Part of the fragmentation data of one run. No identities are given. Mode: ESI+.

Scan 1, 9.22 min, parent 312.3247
91.058 9
102.090 7
107.062 7
116.106 9
121.040 7
123.122 8
130.122 11
132.096 6
143.085 8
149.025 7
155.116 8
157.143 6
181.026 8
203.181 6
256.263 8
284.168 7
310.309 14
312.324 100

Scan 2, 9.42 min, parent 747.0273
117.091 100
157.122 35
175.133 55
186.121 59
195.001 81
233.172 33
240.881 32
313.200 34
371.238 31
389.250 88
447.289 60
505.332 69
563.371 48
563.505 31
621.413 36
679.453 32
737.505 38
745.492 43

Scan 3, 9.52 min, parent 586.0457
186.968 6
212.908 6
240.120 7
263.170 7
274.934 7
301.145 6
332.946 7
377.031 6
393.964 13
413.307 6
455.341 6
455.992 14
475.992 10
476.987 6
494.000 6
558.015 100
559.025 10
586.045 37

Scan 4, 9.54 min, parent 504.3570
114.092 11
127.084 16
131.011 14
157.105 15
165.110 13
167.042 12
182.095 12
194.177 13
235.050 16
240.052 16
291.113 38
292.119 23
347.176 100
348.177 46
403.238 30
404.245 15
459.301 19
501.340 19

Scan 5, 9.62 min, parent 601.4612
97.101 1
114.088 1
176.057 1
181.920 1
234.123 1
262.155 1
264.270 1
291.180 1
313.124 1
327.230 2
477.230 1
495.071 1
541.280 1
546.147 1
558.012 3
569.597 1
585.542 1
601.462 100

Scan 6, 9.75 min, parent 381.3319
81.071 9
84.046 8
97.105 10
107.082 6
109.100 13
163.083 7
163.144 7
179.007 7
192.141 7
207.213 8
215.115 7
231.095 7
279.261 8
300.166 7
303.224 7
338.306 7
338.334 9
381.333 100

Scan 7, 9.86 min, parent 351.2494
95.085 10
107.084 10
113.056 10
116.103 10
119.087 10
123.113 18
188.150 11
197.129 11
200.197 10
202.174 11
211.096 10
245.189 12
284.292 100
297.201 10
304.223 10
305.244 10
349.185 10
349.315 17

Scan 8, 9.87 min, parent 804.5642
115.076 47
117.090 64
157.100 31
157.122 57
175.132 100
177.118 31
186.124 54
233.173 36
313.196 34
331.209 26
389.247 58
447.289 51
505.330 44
506.332 22
563.373 33
621.417 28
679.451 38
737.501 62

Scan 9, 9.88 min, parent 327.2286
79.052 10
107.082 9
124.110 8
135.117 8
145.077 10
146.070 8
153.122 9
154.118 10
155.088 9
155.109 8
164.121 8
203.071 9
229.117 9
247.244 10
266.145 8
281.184 8
325.216 18
327.229 100

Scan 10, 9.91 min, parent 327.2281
91.052 9
96.086 10
98.985 9
105.035 11
117.963 11
119.091 9
123.116 10
167.085 9
192.185 9
205.206 9
209.117 10
241.160 9
256.270 19
284.235 9
284.299 16
286.286 9
325.210 11
327.228 100

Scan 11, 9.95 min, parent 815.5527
115.075 9
157.121 10
215.146 13
227.913 10
233.172 15
321.236 10
331.206 10
389.254 14
438.290 12
447.291 11
466.801 9
467.313 13
506.341 11
526.346 10
621.416 11
679.457 9
737.494 15
815.557 100

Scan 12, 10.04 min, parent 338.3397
93.071 13
95.084 21
97.063 11
100.078 15
107.085 11
109.098 19
111.117 14
113.107 13
116.108 13
128.105 11
144.095 12
145.101 18
172.170 12
177.161 17
220.218 11
240.234 12
284.291 11
338.341 100

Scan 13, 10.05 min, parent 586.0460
80.949 10
175.135 7
213.166 5
267.939 6
283.164 7
287.943 8
308.376 6
391.970 6
393.969 6
411.980 6
413.968 6
455.987 9
475.991 6
493.995 8
495.995 7
558.012 100
559.019 14
586.042 26

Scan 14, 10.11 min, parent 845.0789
115.073 5
117.091 14
186.125 6
233.175 4
313.195 9
390.250 4
447.288 6
448.287 5
505.328 7
563.379 6
621.411 6
675.429 4
679.460 9
737.491 4
835.753 4
843.498 6
843.569 10
845.076 100

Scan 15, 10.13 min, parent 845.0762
117.091 11
157.123 6
159.136 4
175.132 4
233.179 7
331.206 5
389.251 7
447.292 5
488.329 6
505.330 11
563.374 6
564.379 8
621.411 6
677.444 4
735.513 4
795.530 8
843.560 5
845.079 100

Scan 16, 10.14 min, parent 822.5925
87.042 16
87.079 15
99.080 14
108.087 100
115.077 21
117.092 46
137.104 23
175.133 86
233.175 26
273.182 14
321.231 15
367.021 15
387.285 17
389.257 14
425.309 14
476.267 17
554.363 14
562.866 19

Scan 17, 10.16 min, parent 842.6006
115.074 46
117.091 100
157.122 47
175.134 81
186.121 77
190.900 36
233.174 58
331.213 65
389.251 72
447.288 52
448.291 78
505.335 63
506.333 65
563.369 37
621.478 42
679.449 73
737.501 42
795.544 45

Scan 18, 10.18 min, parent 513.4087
162.146 4
181.031 5
181.947 7
245.148 4
256.263 24
257.267 9
263.070 5
280.871 5
283.260 13
284.272 5
311.289 4
448.306 4
469.330 5
470.273 4
488.583 5
499.335 5
511.416 10
513.411 100

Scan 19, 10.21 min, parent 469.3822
81.071 5
129.025 6
138.910 4
139.111 5
147.906 5
154.088 5
167.088 6
185.098 6
187.115 5
271.162 5
293.103 5
323.154 5
329.176 8
380.199 5
449.439 5
466.534 7
467.369 8
469.383 100

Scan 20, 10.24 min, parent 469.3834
116.071 5
152.992 5
164.121 5
165.985 5
180.983 5
185.894 5
190.091 5
209.123 5
212.143 5
267.183 5
291.211 5
305.078 5
322.186 5
332.160 5
353.376 5
433.829 5
445.541 6
469.385 100

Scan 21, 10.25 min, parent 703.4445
86.103 13
123.043 9
123.115 14
128.031 8
151.149 12
184.075 9
195.002 100
197.920 8
233.227 8
239.235 13
251.160 8
401.206 9
509.448 29
510.459 9
559.466 9
563.502 44
564.498 25
703.449 19

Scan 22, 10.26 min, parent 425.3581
95.084 8
109.101 8
133.108 8
137.139 10
141.094 9
158.161 9
172.094 8
174.985 8
176.987 8
184.998 9
215.107 8
217.117 9
259.132 9
271.211 8
354.019 9
365.267 10
423.265 8
425.358 100

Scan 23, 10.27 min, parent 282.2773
77.038 40
84.082 41
93.073 44
95.087 45
116.107 100
116.970 47
131.086 43
134.097 81
141.079 52
149.024 53
172.093 41
208.089 40
210.889 44
211.132 39
215.138 71
228.889 43
241.193 41
282.278 51

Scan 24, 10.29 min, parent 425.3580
83.084 11
97.100 9
135.119 9
152.997 10
173.011 9
177.008 9
179.135 9
191.188 9
199.082 10
211.238 9
223.071 9
235.098 9
263.202 9
313.092 10
336.269 9
337.094 9
378.109 10
425.358 100

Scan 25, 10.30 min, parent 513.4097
101.066 6
102.090 6
109.101 6
120.080 7
184.898 6
208.201 6
241.792 6
256.261 13
257.267 14
283.260 23
289.125 6
312.291 6
318.798 6
348.218 6
385.293 6
457.205 8
511.397 7
513.410 100

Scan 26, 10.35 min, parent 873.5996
82.037 6
97.066 6
100.090 6
117.092 13
175.131 12
186.123 16
197.118 5
331.215 7
437.198 6
447.287 7
506.327 11
563.370 8
621.417 13
679.456 6
737.508 5
795.546 7
822.589 6
873.595 100

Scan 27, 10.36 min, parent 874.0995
115.073 8
117.091 5
157.105 6
175.131 6
186.121 6
331.196 4
389.251 7
447.292 7
505.334 6
563.373 8
564.367 4
621.422 5
623.411 5
679.461 6
738.493 5
796.540 6
872.587 11
874.098 100

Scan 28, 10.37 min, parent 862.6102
115.074 24
117.092 90
157.122 35
175.132 63
197.114 28
233.175 59
235.159 28
255.157 53
313.198 45
331.209 47
389.253 100
447.290 81
505.331 44
563.373 48
621.415 31
679.454 61
737.502 57
795.543 24

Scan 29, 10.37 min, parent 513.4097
111.043 9
121.949 7
137.137 6
148.088 7
167.119 6
167.978 7
228.236 6
249.182 6
255.234 7
256.261 35
283.261 37
299.192 7
381.801 7
467.265 6
469.338 7
469.386 6
470.424 6
513.411 100

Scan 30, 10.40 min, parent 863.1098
115.074 50
117.090 91
157.101 45
157.126 44
175.132 42
186.123 56
313.196 32
331.212 45
389.249 43
447.292 55
505.332 100
563.373 58
564.373 35
621.415 41
679.453 90
680.456 32
737.501 38
853.575 32

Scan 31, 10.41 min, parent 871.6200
117.091 83
164.008 39
175.132 72
176.134 40
186.124 85
233.173 47
244.167 43
389.252 80
447.292 54
505.333 100
563.381 61
621.420 68
679.461 47
680.458 72
737.502 48
795.540 64
796.554 40
853.590 53

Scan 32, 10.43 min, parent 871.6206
117.092 82
157.125 36
175.132 33
177.118 34
186.125 71
195.002 39
233.174 66
371.235 32
389.249 87
447.296 100
505.333 51
506.336 39
563.373 71
621.419 68
679.460 92
703.449 43
795.546 37
853.577 52

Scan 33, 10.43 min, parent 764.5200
157.122 28
186.122 27
215.147 15
351.223 11
371.238 11
389.253 14
409.271 20
429.279 13
447.288 25
467.304 18
496.330 34
497.831 10
525.349 17
554.358 18
612.406 10
679.459 20
737.496 16
764.521 100

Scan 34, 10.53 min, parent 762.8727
157.086 39
157.105 56
175.133 48
313.199 54
409.265 100
438.283 61
467.303 58
467.822 51
496.326 62
505.328 55
525.353 56
525.850 43
554.370 38
563.378 30
583.891 36
603.418 32
679.458 35
737.498 46

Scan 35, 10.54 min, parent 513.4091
84.046 8
179.021 6
195.111 6
227.112 6
228.233 6
229.150 6
247.213 6
256.266 17
257.270 12
274.273 6
283.259 8
298.924 6
321.242 6
325.205 6
346.239 6
498.146 6
511.427 6
513.410 100

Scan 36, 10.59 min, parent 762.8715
115.076 53
313.197 70
351.225 54
380.246 88
409.266 67
438.285 54
439.286 67
447.290 83
467.309 70
475.300 73
496.320 79
496.832 100
505.331 98
525.350 91
526.346 56
583.383 57
680.443 57
737.495 95

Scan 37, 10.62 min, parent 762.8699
186.127 51
233.172 57
351.220 57
351.717 64
380.244 74
409.264 92
438.285 92
448.276 50
467.313 71
467.806 66
496.335 65
505.329 49
516.853 50
525.349 100
563.372 58
603.411 57
679.449 76
737.498 92

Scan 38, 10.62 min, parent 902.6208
117.090 7
157.121 6
175.136 8
186.121 8
206.136 7
329.203 5
389.246 14
448.289 7
505.333 5
506.332 9
563.365 9
564.391 6
621.421 9
622.422 6
679.450 10
737.505 11
795.548 10
902.618 100

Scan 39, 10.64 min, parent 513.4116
85.066 7
95.087 6
109.104 9
131.054 7
233.082 6
245.855 6
256.263 26
257.265 6
258.263 9
267.203 6
283.262 16
303.163 6
311.298 8
336.802 6
365.272 6
469.381 9
479.304 6
513.412 100

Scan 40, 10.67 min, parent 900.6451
117.094 86
157.103 81
175.132 100
186.123 68
291.214 55
389.250 58
447.294 77
448.296 56
505.332 60
563.378 95
564.370 56
621.410 50
622.418 72
679.453 63
680.453 50
737.497 73
795.538 65
853.586 51

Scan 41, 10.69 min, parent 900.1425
99.082 23
117.090 100
157.100 25
175.133 54
186.125 24
215.144 41
215.165 23
273.187 24
313.196 25
389.247 56
447.294 25
448.294 30
505.331 52
563.369 26
621.417 31
737.499 43
795.536 23
853.575 33

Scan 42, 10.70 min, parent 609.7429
99.084 14
203.085 15
231.879 18
233.176 21
263.038 13
285.111 14
316.967 14
351.736 15
390.252 14
409.263 49
447.290 19
467.308 17
505.327 26
526.365 14
555.380 13
599.176 15
607.411 20
609.750 100

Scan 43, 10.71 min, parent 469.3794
95.089 6
104.972 6
141.996 6
149.125 5
176.989 5
180.877 5
180.992 5
181.018 5
197.010 5
199.008 6
213.042 7
218.179 6
227.058 5
287.177 17
413.029 5
466.398 8
467.366 7
469.383 100

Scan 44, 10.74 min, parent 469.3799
137.128 4
140.072 4
188.008 4
190.996 3
199.020 4
209.092 4
223.095 3
236.078 4
258.132 4
281.118 3
287.175 6
301.128 3
337.134 4
341.177 5
374.970 3
466.540 4
467.408 5
469.383 100

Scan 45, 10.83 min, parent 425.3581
116.984 10
157.015 10
167.039 16
169.036 12
170.996 17
172.991 20
174.989 16
186.981 10
189.007 22
190.997 10
193.026 12
195.069 15
199.025 14
203.020 13
213.036 13
247.169 10
341.198 10
425.360 100

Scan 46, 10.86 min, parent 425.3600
156.994 23
158.995 17
167.012 19
167.036 18
169.024 19
170.997 22
173.010 20
174.991 18
176.986 17
183.005 17
184.982 23
185.011 30
189.006 40
199.002 16
199.026 21
225.090 17
241.076 18
425.359 100

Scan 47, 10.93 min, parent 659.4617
133.092 2
149.093 2
168.035 2
185.133 2
213.096 2
247.207 5
253.886 2
291.244 2
352.011 2
374.231 3
377.282 2
419.259 4
420.252 2
437.188 2
492.277 3
525.278 2
657.374 2
659.462 100

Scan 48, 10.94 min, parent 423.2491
116.986 61
145.018 65
155.037 70
158.996 96
160.991 60
169.050 54
170.995 98
173.008 68
181.052 62
185.008 82
187.027 56
189.004 96
199.002 97
199.025 58
201.017 100
321.146 81
359.206 72
375.261 74

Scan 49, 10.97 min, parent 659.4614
67.925 12
121.062 12
165.062 13
190.898 13
233.079 12
311.004 12
321.085 12
327.225 25
330.209 12
357.105 15
377.186 12
400.334 13
419.249 17
437.294 14
455.020 13
458.303 12
639.426 13
659.461 100

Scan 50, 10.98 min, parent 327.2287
115.963 7
126.966 7
181.120 7
192.874 13
194.871 11
202.868 7
210.884 9
215.888 18
217.880 11
220.867 10
228.896 9
230.861 11
233.897 23
235.897 10
238.879 13
244.884 10
325.211 12
327.229 100

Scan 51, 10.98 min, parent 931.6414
99.082 7
115.075 6
175.133 5
186.125 7
215.144 4
233.174 5
313.197 5
389.250 6
447.292 7
505.336 6
563.375 4
564.387 5
621.421 6
679.455 5
680.456 4
737.500 7
853.580 6
931.638 100

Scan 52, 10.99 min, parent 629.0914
80.949 9
117.091 9
126.968 8
175.132 9
186.125 12
256.168 7
313.200 11
327.229 22
328.327 7
380.243 9
389.252 8
438.287 17
447.287 13
496.328 20
505.332 14
563.380 11
621.423 11
629.092 100

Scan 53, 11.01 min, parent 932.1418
99.081 8
117.094 6
175.132 6
186.126 5
235.164 5
389.247 9
447.289 4
505.334 5
563.378 9
619.395 5
621.409 4
679.457 10
737.498 5
795.550 5
853.592 5
854.594 5
903.623 4
932.142 100

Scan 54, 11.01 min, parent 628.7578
175.131 14
176.134 12
301.152 12
313.201 16
331.200 13
352.245 14
389.252 20
409.763 14
438.280 12
447.287 12
467.305 16
467.806 11
487.336 14
506.332 15
563.377 14
621.421 16
622.409 11
628.757 100

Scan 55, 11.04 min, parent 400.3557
100.961 7
115.962 9
116.972 9
117.958 14
124.086 7
131.977 7
145.104 7
168.969 7
176.988 8
178.997 7
188.999 7
205.962 8
310.195 10
311.950 7
316.173 8
329.990 6
344.225 7
400.357 100

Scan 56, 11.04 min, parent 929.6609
117.094 74
157.119 42
159.140 42
175.131 95
233.171 58
331.204 56
371.243 46
389.247 60
447.297 72
505.338 72
563.377 89
621.414 100
622.429 49
679.458 82
680.466 42
737.507 98
796.534 47
853.575 52

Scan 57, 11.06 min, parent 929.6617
117.089 47
157.101 78
157.121 49
175.136 49
186.124 100
215.142 77
234.183 36
447.290 57
505.329 62
506.335 58
563.374 44
564.385 41
621.414 48
679.457 53
680.458 63
737.497 44
795.540 74
853.581 42

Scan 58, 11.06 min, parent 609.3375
161.092 9
162.055 9
165.085 8
219.066 8
227.109 8
262.890 10
281.058 8
299.310 9
311.291 9
312.295 9
335.003 8
370.044 8
398.086 8
463.317 8
541.249 8
565.156 8
603.265 8
609.336 100

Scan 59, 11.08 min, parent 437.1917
116.973 15
128.973 14
140.074 14
149.023 13
172.993 15
174.990 22
180.019 17
187.005 13
189.005 16
197.043 14
199.002 15
199.022 14
203.042 13
275.045 15
279.118 14
317.225 13
331.172 17
437.193 100

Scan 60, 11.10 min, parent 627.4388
117.097 22
162.019 17
190.906 20
244.159 17
285.084 20
289.112 21
327.228 61
389.249 22
409.271 22
410.278 19
469.007 17
505.342 20
554.874 18
621.409 43
624.031 100
624.377 28
625.038 48
625.380 29

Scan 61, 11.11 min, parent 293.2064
78.925 11
101.073 13
115.965 100
116.969 10
117.959 62
119.956 19
125.964 10
133.975 11
140.112 12
159.118 16
167.001 9
211.948 15
229.963 17
231.949 11
245.223 11
246.089 9
257.892 9
291.267 11

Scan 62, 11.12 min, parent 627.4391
155.072 27
197.116 23
211.102 24
327.234 34
341.358 39
351.230 31
389.103 23
389.250 41
409.763 38
447.290 53
542.030 25
563.368 30
624.030 100
624.373 37
625.039 31
625.329 29
625.472 25
625.628 26

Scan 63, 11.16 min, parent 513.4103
99.118 14
123.120 11
130.157 11
136.022 10
178.001 11
253.987 11
256.263 31
283.262 33
283.295 11
290.818 12
306.011 14
343.218 16
374.219 11
417.046 10
469.360 12
489.326 11
511.441 12
513.414 100

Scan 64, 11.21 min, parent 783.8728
157.104 10
186.122 17
313.197 11
380.244 25
409.268 14
409.763 14
438.288 12
467.306 14
496.343 16
496.823 13
525.349 17
563.376 10
583.390 11
583.880 12
584.417 10
622.411 10
641.432 13
783.865 100

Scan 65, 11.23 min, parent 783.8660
99.084 10
115.073 18
157.101 14
157.123 11
351.226 15
361.278 12
380.238 18
389.247 12
409.269 22
447.283 20
467.307 11
525.346 26
554.371 14
564.373 14
583.390 14
621.416 24
737.505 16
783.867 100

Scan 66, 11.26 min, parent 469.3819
155.005 7
157.012 7
165.090 7
168.035 7
168.161 9
185.111 8
186.016 8
187.007 7
190.999 7
207.204 7
219.022 10
255.094 7
261.101 7
339.180 8
359.230 7
383.236 7
457.333 7
469.383 100

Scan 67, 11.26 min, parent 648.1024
115.080 14
117.091 10
232.109 11
327.227 14
345.202 10
350.215 13
352.335 10
380.243 13
409.263 13
431.279 12
505.322 11
506.432 13
545.372 12
563.368 17
583.419 10
645.486 36
646.489 15
648.105 100

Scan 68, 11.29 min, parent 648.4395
99.084 16
186.124 18
215.142 12
264.051 10
321.238 14
327.225 10
338.117 12
351.218 13
351.270 11
380.247 17
409.763 18
438.287 13
496.315 12
621.412 19
644.285 9
645.489 17
646.486 19
648.436 100

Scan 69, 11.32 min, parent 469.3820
86.097 8
90.986 9
117.860 7
125.138 10
138.152 8
140.065 8
148.085 8
152.995 8
160.117 8
213.015 8
213.039 10
275.091 9
296.198 8
339.177 13
385.477 8
427.239 8
467.541 11
469.385 100

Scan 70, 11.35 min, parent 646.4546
101.102 39
233.177 79
273.195 41
281.901 34
313.192 42
327.226 35
343.227 35
371.235 42
373.221 39
380.241 60
389.246 50
409.269 41
447.290 81
467.807 46
496.331 39
505.330 100
563.378 34
621.408 44

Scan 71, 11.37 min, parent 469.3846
95.083 4
160.986 5
174.993 4
176.992 4
203.018 8
209.086 4
213.039 8
215.022 4
219.026 4
235.959 4
243.061 4
250.980 4
335.132 4
337.161 5
343.201 5
385.281 4
421.245 4
469.382 100

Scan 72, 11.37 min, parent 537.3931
90.978 5
121.101 5
191.037 5
199.063 5
204.029 6
261.091 4
279.101 5
283.258 5
301.207 6
347.153 5
353.231 5
357.025 5
373.089 5
401.142 7
434.095 5
535.321 46
535.488 5
537.393 100

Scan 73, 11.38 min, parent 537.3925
90.976 6
166.998 5
175.013 5
176.067 5
177.127 6
219.063 5
229.057 5
239.058 5
242.928 5
243.042 5
272.158 5
283.271 5
328.242 5
359.226 5
493.300 7
524.419 5
535.326 21
537.393 100

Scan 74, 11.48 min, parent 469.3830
137.139 8
157.013 15
163.002 9
168.048 9
170.995 16
173.079 8
178.981 8
185.008 10
186.979 11
274.192 8
285.033 8
341.227 8
343.220 9
344.181 9
379.312 8
467.360 9
467.534 11
469.383 100

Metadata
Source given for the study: environmental samples
Mass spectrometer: maXis
Preparation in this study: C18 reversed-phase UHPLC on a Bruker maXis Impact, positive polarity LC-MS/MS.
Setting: cave
Material: bacterial isolate
Project: Cave Bacteria Metabolic Profiling
